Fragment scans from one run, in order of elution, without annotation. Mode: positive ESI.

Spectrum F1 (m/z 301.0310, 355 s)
91.056 139
131.083 118
140.873 160
148.110 170
150.050 196
152.098 175
166.160 139
171.850 196
172.854 449
189.859 131
189.870 286
191.862 201
198.064 129
199.138 175
211.063 242
216.870 268
217.865 353
217.890 568
218.173 144
218.894 144
218.993 232
221.946 999
223.087 175
236.880 137
236.893 168
256.257 227
257.137 216
282.993 211

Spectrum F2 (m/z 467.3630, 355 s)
81.072 62
107.088 47
109.101 81
111.117 57
121.098 57
135.113 77
137.096 66
157.125 60
177.029 59
203.021 94
210.182 53
211.262 98
213.015 64
226.048 49
246.031 111
306.938 51
321.077 64
329.161 110
344.051 89
353.171 85
379.388 49
381.995 66
413.223 70
423.131 55
425.663 59
427.242 57
429.199 72
467.366 999

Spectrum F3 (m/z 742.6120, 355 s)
306.269 21
599.500 30
600.492 53
601.519 999
601.747 23
602.521 492
603.526 104
621.484 97

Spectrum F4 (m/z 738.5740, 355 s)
131.078 28
261.218 21
263.246 25
549.475 37
597.487 999
597.718 29
598.492 446
599.499 278
600.500 88
601.515 103
613.476 25

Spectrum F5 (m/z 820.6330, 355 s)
184.075 554
185.075 161
199.150 70
220.035 140
265.076 72
309.095 73
335.158 79
351.143 68
458.157 73
502.320 181
520.196 109
599.504 190
637.478 999
638.487 437
639.493 941
640.468 162
640.503 307
640.529 82
671.909 71
761.468 845
762.455 128
762.493 177
763.446 101
763.485 719
764.037 77
764.476 139
764.508 95
817.435 120

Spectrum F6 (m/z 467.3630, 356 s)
93.073 108
95.084 116
109.100 155
177.109 123
215.131 45
217.094 53
230.133 37
233.113 78
257.039 42
271.212 57
277.209 53
281.059 50
305.765 60
343.184 38
355.175 70
368.355 97
383.227 38
385.760 40
387.126 38
394.204 47
415.216 40
425.085 38
427.062 38
429.164 40
429.252 47
441.669 38
453.171 116
467.369 999

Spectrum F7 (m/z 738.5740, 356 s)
184.068 21
199.051 32
301.241 24
575.568 25
597.484 999
598.489 436
599.496 188
600.488 31
600.518 31
601.517 96
695.445 41

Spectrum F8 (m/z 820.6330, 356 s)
184.071 179
184.081 72
250.061 57
265.066 51
313.268 47
326.143 54
401.074 48
492.511 70
493.376 72
502.325 373
504.346 135
543.083 63
599.495 120
600.516 89
637.473 999
638.479 311
638.500 104
639.495 938
640.474 103
640.503 246
723.157 53
761.449 456
761.487 394
762.450 70
762.483 197
763.471 682
763.511 372
764.493 279

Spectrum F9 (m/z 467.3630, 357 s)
109.098 622
111.046 480
136.091 453
137.105 415
159.116 480
184.065 405
210.079 480
261.073 417
263.056 506
282.278 721
304.221 329
315.069 354
333.151 341
335.130 404
343.715 430
353.171 365
357.295 316
365.221 316
365.958 443
379.276 999
383.711 430
385.137 885
395.197 582
436.103 367
441.271 392
448.176 379
449.312 594
459.053 392

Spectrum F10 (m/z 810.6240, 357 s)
184.072 116
306.947 27
363.975 31
443.253 58
500.322 39
502.330 999
503.332 328
504.335 112
505.346 32
520.238 80
522.237 26
558.247 102
560.254 21
599.501 182
600.501 72
756.549 52
781.569 20
782.568 993
783.569 543
784.575 157
785.578 22
804.539 115
806.563 20

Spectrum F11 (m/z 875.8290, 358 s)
86.096 144
87.100 90
121.100 101
124.998 106
184.071 217
283.259 132
321.172 90
345.263 112
429.116 104
465.195 92
494.368 126
502.328 999
503.325 577
539.443 186
558.251 88
578.120 114
582.456 104
594.224 142
595.472 124
596.471 186
597.665 98
599.508 168
600.517 96
632.095 116
717.352 98
813.236 104
845.163 114
874.283 170

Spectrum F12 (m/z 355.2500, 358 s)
95.084 324
111.120 327
133.102 778
163.147 529
164.873 775
168.867 625
168.896 375
181.059 664
183.899 336
197.017 635
210.877 327
215.861 673
231.867 317
245.227 538
252.066 298
254.858 443
254.871 999
255.868 336
272.121 365
285.106 298
299.144 279
313.173 471
315.088 535
317.194 308
317.211 270
324.313 308
337.170 625
341.023 548

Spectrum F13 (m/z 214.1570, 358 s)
90.901 32
92.901 55
100.077 37
110.904 26
111.039 28
116.104 68
130.937 70
131.932 999
132.928 36
133.108 30
133.923 165
133.934 63
133.998 204
134.933 45
134.963 45
141.981 30
144.086 111
147.044 30
147.119 34
154.980 32
155.070 142
158.965 30
171.119 96
173.079 115
175.062 45
185.135 40
196.129 64
199.078 40

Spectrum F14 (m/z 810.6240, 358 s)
184.073 116
443.257 80
502.328 999
503.332 250
504.337 83
505.336 22
520.221 22
521.235 25
522.229 27
558.248 56
558.271 21
599.502 163
600.507 53
777.411 21

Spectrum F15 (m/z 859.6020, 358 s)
104.106 115
175.150 51
184.075 238
185.016 72
292.346 184
461.910 90
463.913 64
502.324 223
502.354 138
503.331 54
522.978 64
532.397 51
542.740 57
559.302 75
561.022 47
599.499 999
600.494 278
600.522 175
630.063 56
631.063 53
643.208 54
673.570 51
742.681 61
755.252 61
773.230 77
787.328 135
838.251 50
844.250 199

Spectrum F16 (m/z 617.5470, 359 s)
86.099 272
95.087 374
107.083 403
133.106 372
159.119 313
173.131 379
179.140 435
182.165 301
184.076 361
187.149 285
199.182 374
244.214 666
261.222 353
289.252 272
336.259 272
336.303 297
339.282 408
351.273 313
445.131 347
453.184 448
466.140 333
502.332 662
519.294 326
525.466 292
527.481 279
563.711 272
599.506 435
604.350 999

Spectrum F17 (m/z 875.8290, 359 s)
184.074 141
185.128 64
277.975 139
307.264 64
500.313 66
502.328 999
503.334 375
503.428 99
503.471 84
514.223 65
516.710 61
521.433 177
532.248 71
562.240 67
581.468 135
595.435 115
596.468 60
596.799 74
597.483 155
599.468 62
600.515 64
601.509 125
650.457 64
726.240 85
758.373 81
779.616 91
787.025 107
874.275 77

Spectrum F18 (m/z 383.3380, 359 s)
105.064 326
109.102 644
135.116 716
147.112 268
149.134 500
175.149 999
188.905 253
229.143 260
235.239 528
240.181 239
243.214 461
247.243 304
252.062 275
257.229 434
273.259 282
277.284 442
297.063 282
300.877 333
301.110 463
303.226 637
304.209 239
321.236 681
327.091 275
339.095 289
344.017 239
351.229 268
365.187 289
380.196 311

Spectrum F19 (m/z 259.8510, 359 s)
60.004 196
71.994 54
100.022 70
116.054 45
119.011 47
133.002 999
133.099 47
137.969 52
147.113 42
151.055 70
163.135 50
173.096 49
173.131 54
175.079 65
176.936 138
177.994 70
178.967 137
179.020 50
179.123 45
186.906 115
192.043 59
201.162 63
203.178 86
211.157 68
219.058 85
220.989 54
243.198 79
244.209 117

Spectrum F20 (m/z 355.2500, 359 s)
67.053 112
95.090 80
103.075 84
119.088 101
133.100 112
147.119 238
166.873 84
197.047 105
215.865 182
218.159 98
230.887 91
231.858 98
240.229 87
254.870 999
255.867 140
276.019 129
276.849 87
293.162 140
297.047 105
306.031 91
311.105 164
312.027 154
315.037 98
315.089 140
318.242 112
337.178 108
347.280 91
355.253 100

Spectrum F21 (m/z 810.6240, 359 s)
86.096 24
104.101 21
104.109 24
184.071 91
443.259 35
502.329 999
503.332 293
504.342 76
518.224 30
520.222 26
520.241 35
558.245 23
599.504 128
600.496 21
601.500 21

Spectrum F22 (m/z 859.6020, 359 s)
104.105 71
173.085 52
184.078 102
248.972 51
253.115 57
306.016 57
327.695 83
390.159 57
409.154 65
438.253 66
443.892 90
469.937 139
478.334 65
502.325 460
502.346 217
503.304 62
503.329 63
561.361 54
599.501 999
599.593 57
600.509 238
601.516 170
604.943 61
618.818 93
623.458 70
706.128 111
734.165 51
839.496 108

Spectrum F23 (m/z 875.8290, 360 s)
131.085 193
184.062 96
201.168 205
237.101 94
257.226 94
275.971 137
277.965 165
339.293 289
353.224 109
359.329 129
365.292 94
369.321 96
441.335 112
451.362 99
502.327 999
503.343 327
523.374 112
595.444 147
596.445 112
599.493 119
634.409 124
637.183 178
717.526 129
756.107 124
776.517 129
802.043 140
857.690 94
865.291 150

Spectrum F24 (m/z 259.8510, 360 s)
60.002 178
71.989 59
95.086 55
100.018 39
104.967 43
107.090 78
109.100 47
114.086 135
133.002 999
135.001 48
136.004 49
149.132 104
151.143 45
155.068 47
156.926 55
177.158 65
178.964 108
179.957 72
189.163 78
201.038 47
218.963 74
219.060 150
219.936 118
219.989 67
221.083 55
221.985 67
245.222 71
258.066 43

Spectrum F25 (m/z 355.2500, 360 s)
91.056 246
109.095 492
123.118 428
129.967 264
164.873 871
190.875 328
191.128 282
201.113 263
208.988 237
210.880 701
215.862 665
230.863 373
231.021 255
233.852 604
241.166 328
253.935 237
254.865 999
255.872 620
264.237 437
273.979 246
282.244 419
283.171 556
315.090 492
316.130 794
320.205 301
327.268 282
329.290 337
341.016 428

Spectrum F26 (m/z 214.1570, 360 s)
85.061 52
92.902 70
94.967 144
97.900 81
100.959 77
123.115 74
130.932 59
131.088 96
131.928 715
132.928 92
133.099 55
133.150 59
133.929 999
134.924 70
135.929 66
139.036 63
145.063 85
155.069 52
160.034 62
160.983 100
161.069 343
162.039 66
172.986 66
173.985 55
174.959 151
176.011 81
184.092 118
201.042 66

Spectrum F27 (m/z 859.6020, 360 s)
125.102 62
135.114 102
184.074 130
263.244 59
403.058 43
412.128 44
463.922 84
465.890 49
478.318 72
500.317 73
502.328 356
502.528 63
503.334 146
504.360 59
522.978 91
554.226 44
568.241 48
574.143 43
599.501 999
600.507 255
601.486 59
601.509 112
610.146 81
625.263 46
654.493 53
666.843 92
683.829 61
859.596 109

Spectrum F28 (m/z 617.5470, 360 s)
67.054 568
109.102 330
121.096 430
133.099 365
135.115 999
149.130 369
171.127 438
255.034 423
260.208 937
261.214 354
279.237 843
283.003 402
287.197 507
335.172 415
337.179 327
338.264 346
339.276 461
339.295 707
367.281 384
382.002 330
409.055 354
426.109 484
433.361 346
463.075 346
502.324 722
586.825 330
599.495 530
605.343 522

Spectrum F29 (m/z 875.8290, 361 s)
104.106 160
156.111 154
163.150 139
184.072 223
195.109 154
367.187 92
395.334 96
399.321 80
421.346 80
490.166 101
502.327 999
503.322 107
503.341 187
522.446 105
523.381 94
577.406 82
593.464 86
595.471 519
597.478 121
597.506 115
599.495 387
600.487 105
684.846 88
840.451 121
842.736 137
842.890 133
852.949 135
874.279 172

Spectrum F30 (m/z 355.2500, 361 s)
81.073 328
97.030 86
105.072 98
111.119 75
115.061 107
133.104 75
149.130 113
151.158 77
163.147 80
164.875 164
168.873 202
169.994 119
178.974 116
179.146 119
187.116 92
208.137 77
209.214 179
210.880 149
254.866 999
272.051 113
282.251 125
289.025 104
311.108 142
311.122 77
315.086 113
316.926 256
317.194 89
341.158 80

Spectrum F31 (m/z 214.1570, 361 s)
90.902 224
92.901 61
92.908 60
93.069 106
94.900 85
109.067 63
112.969 69
130.154 49
130.936 52
131.085 78
131.929 999
132.928 49
132.953 63
133.100 49
133.921 116
133.933 193
134.109 59
134.986 89
135.923 75
139.048 79
140.043 145
143.087 69
149.945 66
169.061 49
172.115 59
172.174 79
172.987 52
174.977 63

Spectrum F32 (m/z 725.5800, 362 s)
86.095 88
125.000 57
170.994 61
184.072 999
185.080 38
203.091 60
259.063 64
328.127 134
328.253 44
331.188 50
333.148 61
335.173 63
337.274 42
397.348 105
465.285 37
471.336 100
477.740 55
500.407 137
502.329 204
502.354 48
552.509 87
585.482 125
591.474 38
599.492 63
659.182 36
685.436 101
686.433 49
710.260 37

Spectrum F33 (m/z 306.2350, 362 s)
98.060 143
125.102 105
130.049 999
149.030 85
150.054 197
153.001 156
159.118 108
168.140 95
179.049 85
184.856 176
184.872 112
193.048 88
193.059 89
195.949 102
223.862 341
223.873 178
224.207 122
225.012 173
225.074 105
225.177 109
227.036 331
237.155 166
240.099 136
265.059 150
265.071 131
265.088 118
268.984 241
273.067 92

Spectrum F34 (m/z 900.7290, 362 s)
95.088 89
104.103 175
163.147 122
184.072 256
282.994 134
293.208 85
302.994 99
306.283 128
306.370 179
337.272 999
338.274 272
339.283 90
355.103 95
390.198 82
428.281 410
460.279 209
460.310 156
478.295 289
479.296 91
483.866 340
502.332 142
503.337 151
504.339 126
529.204 87
599.493 181
599.521 166
704.091 175
783.572 83

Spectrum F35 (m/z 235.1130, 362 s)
73.904 89
84.941 85
111.980 42
113.936 57
122.932 48
124.027 36
135.923 26
149.105 30
151.923 26
151.976 30
154.966 73
155.964 30
156.014 38
164.023 67
170.912 50
175.108 54
177.085 52
179.110 34
192.092 149
193.937 101
195.115 44
195.931 999
197.927 162
197.935 66
213.939 75
215.058 28

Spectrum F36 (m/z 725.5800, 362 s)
86.099 114
112.986 60
124.994 111
170.994 60
184.073 999
224.036 80
333.154 53
335.166 190
335.181 64
335.257 51
337.161 57
357.167 77
367.225 57
379.300 70
419.206 60
471.367 57
487.244 83
502.328 315
503.323 71
522.512 54
585.499 53
586.482 151
587.490 109
597.484 83
599.504 59
613.195 54
685.461 55
708.533 75

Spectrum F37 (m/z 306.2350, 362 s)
121.029 222
124.085 353
147.059 205
149.025 476
184.868 354
184.881 917
191.177 476
193.055 616
194.055 230
207.870 287
217.077 287
220.015 181
222.183 517
223.091 378
223.222 591
223.874 337
224.000 181
226.866 296
227.032 999
227.153 378
257.063 394
268.985 254
286.717 714
291.158 181

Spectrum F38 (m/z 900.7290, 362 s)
277.012 108
306.277 56
337.271 999
338.275 281
399.076 69
422.313 91
460.289 352
478.301 309
479.295 79
480.297 77
502.317 136
502.349 83
503.321 124
504.337 98
519.456 57
572.308 103
599.493 135
599.508 223
602.517 56
603.500 187
621.239 62
657.184 64
687.318 80
722.389 69
736.042 56
781.191 60
782.562 67
783.586 64

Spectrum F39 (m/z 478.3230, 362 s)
153.945 103
179.114 62
199.094 108
203.995 180
262.925 118
289.027 75
308.193 70
309.096 91
309.110 93
321.239 62
337.277 118
338.168 85
346.764 61
363.154 64
389.268 64
396.083 136
396.117 66
397.091 55
398.103 64
399.109 71
418.096 59
419.108 79
421.162 55
441.295 93
443.249 88
446.062 158
471.165 123
478.328 999

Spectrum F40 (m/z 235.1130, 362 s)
85.942 48
92.964 45
92.971 37
93.974 54
108.961 65
108.969 103
109.965 141
113.942 185
114.941 65
118.066 43
122.936 41
131.085 120
131.947 46
135.934 73
148.918 79
151.073 46
171.981 44
175.917 127
176.003 54
189.055 38
192.091 54
193.927 106
194.044 76
195.932 999
197.932 299
201.012 60
206.104 49
207.099 38

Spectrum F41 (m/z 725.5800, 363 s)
89.059 34
184.074 999
185.072 60
217.057 38
252.997 47
335.156 75
336.166 37
353.176 150
355.194 38
379.306 51
390.156 58
437.427 69
442.405 66
471.165 41
471.340 153
489.368 39
491.376 48
502.327 186
502.354 38
503.323 105
584.314 34
585.488 50
586.495 37
601.283 58
667.448 74
669.451 63
685.425 36
685.456 56

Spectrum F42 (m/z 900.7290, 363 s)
108.085 220
148.120 76
165.089 68
182.994 60
184.069 443
217.101 130
220.069 61
245.235 85
292.991 79
293.205 78
337.274 999
338.274 266
388.163 79
424.079 70
460.267 132
460.288 401
478.291 536
480.296 74
502.334 156
535.577 76
538.227 60
578.512 74
581.211 72
599.506 231
600.518 226
782.569 153
853.467 246
854.513 79

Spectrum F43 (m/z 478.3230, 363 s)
91.056 40
133.091 135
163.142 50
163.153 39
165.084 42
167.168 106
193.043 93
234.005 90
244.035 45
254.945 44
284.075 35
289.183 35
328.971 33
337.155 69
339.291 65
355.189 34
357.012 41
360.042 34
385.032 55
398.104 52
400.852 33
409.299 95
412.199 53
416.160 63
436.384 33
445.278 42
449.481 71
478.327 999

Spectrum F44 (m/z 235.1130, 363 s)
109.956 142
111.977 423
113.938 252
122.931 78
122.941 160
126.021 76
128.963 161
149.987 85
153.019 413
154.966 157
154.980 114
155.976 123
161.101 94
165.010 81
171.960 133
177.050 114
189.124 81
193.049 90
193.930 128
194.124 138
195.138 90
195.930 999
197.006 76
197.925 204
208.168 237
210.984 100
222.140 85
235.114 79

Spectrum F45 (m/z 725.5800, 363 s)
86.100 64
125.002 46
133.083 40
156.989 36
170.993 36
184.073 999
185.088 38
250.117 33
272.964 40
294.069 58
333.152 53
335.162 133
353.182 65
379.293 57
406.215 40
472.353 52
488.682 38
489.183 41
502.328 140
504.351 66
585.488 61
586.483 42
599.513 50
604.278 41
611.121 35
667.442 96
685.433 110
707.421 127

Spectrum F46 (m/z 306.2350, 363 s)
67.051 322
110.972 252
121.059 474
131.088 232
136.119 454
137.141 262
139.036 353
146.993 444
149.020 430
149.034 214
158.009 242
179.924 212
193.054 272
194.149 222
200.117 282
222.943 232
223.865 595
223.902 777
225.016 746
225.045 349
226.154 565
227.035 999
227.160 353
237.998 353
257.273 272
264.144 686
289.174 343
291.191 222

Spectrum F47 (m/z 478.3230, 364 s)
97.100 43
185.128 51
199.023 72
201.030 40
213.051 105
245.106 58
245.255 43
255.045 43
284.002 65
287.242 66
300.853 51
309.089 75
316.961 43
328.164 51
328.777 66
332.999 50
335.154 95
336.103 46
377.108 69
396.111 44
399.098 73
415.135 61
418.227 43
431.205 46
432.676 47
440.233 41
471.157 68
478.327 999

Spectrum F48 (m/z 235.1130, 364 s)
65.942 65
81.060 38
84.937 77
92.963 59
92.971 31
94.945 25
113.939 57
125.042 77
126.972 32
133.003 119
135.091 56
135.922 65
140.936 56
148.992 39
151.069 27
153.935 27
155.947 32
175.920 41
179.102 38
181.097 43
193.933 104
194.979 43
195.928 999
196.113 142
197.925 120
209.007 40
213.936 31
216.116 43

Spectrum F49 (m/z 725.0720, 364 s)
83.085 42
86.095 68
125.003 66
127.003 43
143.005 31
173.006 30
184.073 999
269.222 93
334.167 50
335.168 235
336.174 30
353.174 62
369.192 49
397.305 32
462.129 61
485.206 62
485.280 39
486.713 32
502.325 164
503.326 58
585.477 84
586.467 46
612.472 40
667.453 33
685.417 32
686.435 47
709.282 41
709.420 30

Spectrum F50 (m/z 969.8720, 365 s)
73.026 217
146.090 233
220.115 253
309.100 349
320.111 199
327.149 342
351.154 205
353.217 200
353.230 211
463.981 432
502.327 678
515.652 308
575.426 288
597.488 212
599.501 999
657.456 274
671.474 370
672.485 520
673.502 308
681.497 267
687.485 205
689.493 192
724.362 288
760.556 336
851.266 288
941.610 226
967.679 240
968.270 253

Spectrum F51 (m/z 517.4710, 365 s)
121.100 195
184.073 271
189.167 216
235.173 529
262.256 199
263.241 148
277.249 228
286.053 224
287.868 144
298.315 250
299.073 135
313.272 148
314.985 199
315.995 131
339.206 148
364.164 220
393.109 355
394.130 207
395.127 444
404.890 173
436.158 161
438.157 500
473.190 157
490.823 207
492.367 173
496.737 169
499.450 999
503.330 646

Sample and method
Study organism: Lecanicillium psalliotae
Instrument: Xevo TQ MS
Study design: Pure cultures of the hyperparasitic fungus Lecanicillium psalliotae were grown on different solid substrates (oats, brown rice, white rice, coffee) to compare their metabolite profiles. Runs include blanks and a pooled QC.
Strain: H35
Study: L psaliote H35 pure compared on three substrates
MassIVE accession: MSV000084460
